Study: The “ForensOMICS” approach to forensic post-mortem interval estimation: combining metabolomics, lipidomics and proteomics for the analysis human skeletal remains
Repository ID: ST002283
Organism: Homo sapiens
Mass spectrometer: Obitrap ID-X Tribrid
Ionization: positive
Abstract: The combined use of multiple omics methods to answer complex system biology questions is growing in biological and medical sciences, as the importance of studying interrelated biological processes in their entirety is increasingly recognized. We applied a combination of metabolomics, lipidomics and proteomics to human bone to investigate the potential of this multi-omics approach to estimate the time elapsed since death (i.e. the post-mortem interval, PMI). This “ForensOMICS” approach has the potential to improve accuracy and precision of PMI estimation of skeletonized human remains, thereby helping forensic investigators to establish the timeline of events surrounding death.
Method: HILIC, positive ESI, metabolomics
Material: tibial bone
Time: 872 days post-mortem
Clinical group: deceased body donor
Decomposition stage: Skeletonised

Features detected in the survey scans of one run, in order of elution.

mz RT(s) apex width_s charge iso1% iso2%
114.0909 489 1.9e5 5 - - -
313.8515 489 1.8e5 9 - - -
409.1828 489 1.7e5 11 - - -
878.5734 489 1.6e5 5 1 17 80
453.2088 489 1.6e5 11 1 27 -
124.9222 489 1.4e5 5 - - -
962.5347 489 1.3e5 5 1 34 71
497.2348 489 1.3e5 11 - - -
702.4214 489 1.2e5 6 2 67 -
374.8082 489 1.1e5 5 - - -
397.8132 489 9.8e4 7 - - -
233.0779 489 9.5e4 9 - - -
746.4477 489 9.0e4 6 2 51 -
636.3827 489 9.0e4 4 2 97 -
735.9831 489 9.0e4 6 1 33 -
629.3125 489 8.8e4 10 - - -
757.9960 489 8.8e4 6 - - -
321.1301 489 8.4e4 10 - - -
354.8158 489 8.2e4 8 - - -
277.1039 489 8.1e4 10 - - -
585.2868 489 8.1e4 11 1 35 -
724.4347 489 8.0e4 9 2 82 -
546.7263 489 7.6e4 5 - - -
669.9440 489 7.6e4 7 2 88 -
146.1049 489 7.3e4 4 - - -
713.9700 489 6.7e4 10 2 89 -
625.9180 489 6.3e4 11 1 42 -
614.3694 489 6.1e4 6 2 48 -
780.6371 489 6.0e4 7 - - -
714.6483 489 5.8e4 4 - - -
946.5605 489 5.7e4 6 - - -
790.4738 489 5.7e4 9 2 72 -
411.9182 489 5.7e4 4 - - -
582.3936 489 5.4e4 3 - - -
798.6098 489 5.2e4 5 - - -
700.4561 489 5.2e4 5 - - -
270.8543 489 5.2e4 10 - - -
798.4714 489 5.1e4 3 2 57 -
966.5314 489 5.0e4 4 - - -
969.6456 489 4.8e4 9 - - -
570.3431 489 4.8e4 6 - - -
294.8425 489 4.7e4 5 - - -
856.5121 489 4.7e4 6 - - -
633.9150 489 4.7e4 11 - - -
732.4316 489 4.6e4 4 - - -
600.3540 489 4.5e4 5 - - -
581.8918 489 4.4e4 11 - - -
774.3995 489 4.4e4 7 - - -
754.4446 489 4.3e4 9 2 107 -
761.3907 489 4.2e4 11 - - -
733.6571 489 4.2e4 6 - - -
812.4864 489 4.2e4 9 1 68 -
881.5899 489 4.2e4 6 - - -
925.6193 489 4.1e4 9 - - -
743.9803 489 4.0e4 9 - - -
677.9415 489 4.0e4 9 - - -
818.4237 489 4.0e4 5 - - -
622.3661 489 3.9e4 10 2 66 -
537.8659 489 3.9e4 10 - - -
686.3465 489 3.8e4 10 2 46 -
592.3568 490 5.0e4 9 2 61 -
666.3926 490 3.8e4 11 2 98 -
173.4611 490 6.0e4 6 - - -
649.6961 490 5.7e4 6 - - -
692.4587 490 4.5e4 10 - - -
526.7558 491 2.1e5 7 - - -
442.7952 491 1.4e5 8 - - -
778.6387 491 1.2e5 6 - - -
610.7167 491 1.1e5 7 - - -
694.6780 491 9.9e4 7 - - -
528.7541 491 9.6e4 7 - - -
358.8340 491 8.6e4 8 - - -
862.5990 491 8.4e4 6 - - -
281.0080 491 7.6e4 5 - - -
696.6763 491 7.3e4 6 - - -
603.9050 491 7.1e4 7 2 51 -
190.9113 491 7.0e4 11 - - -
864.5979 491 6.5e4 6 - - -
647.9312 491 5.8e4 11 2 66 -
532.7009 491 5.7e4 7 - - -
948.5589 491 5.5e4 5 - - -
758.4979 491 5.4e4 9 2 64 -
612.7151 491 5.2e4 7 - - -
736.4850 491 5.1e4 10 - - -
710.4187 491 4.9e4 9 2 54 -
534.6988 491 4.6e4 7 - - -
717.3649 491 4.3e4 10 - - -
780.0090 491 4.2e4 13 2 109 -
274.8725 491 2.5e5 10 - - -
336.8428 491 5.2e4 9 - - -
678.7045 491 3.8e4 3 - - -
188.0700 492 2.5e5 6 1 13 -
205.0965 492 1.7e5 6 1 12 -
280.1049 492 7.5e4 4 - - -
691.9569 492 7.2e4 8 1 44 -
514.7398 492 6.1e4 2 - - -
276.8705 492 5.7e4 9 - - -
673.3383 492 5.7e4 10 - - -
598.7008 492 5.0e4 5 - - -
611.9022 492 4.5e4 13 - - -
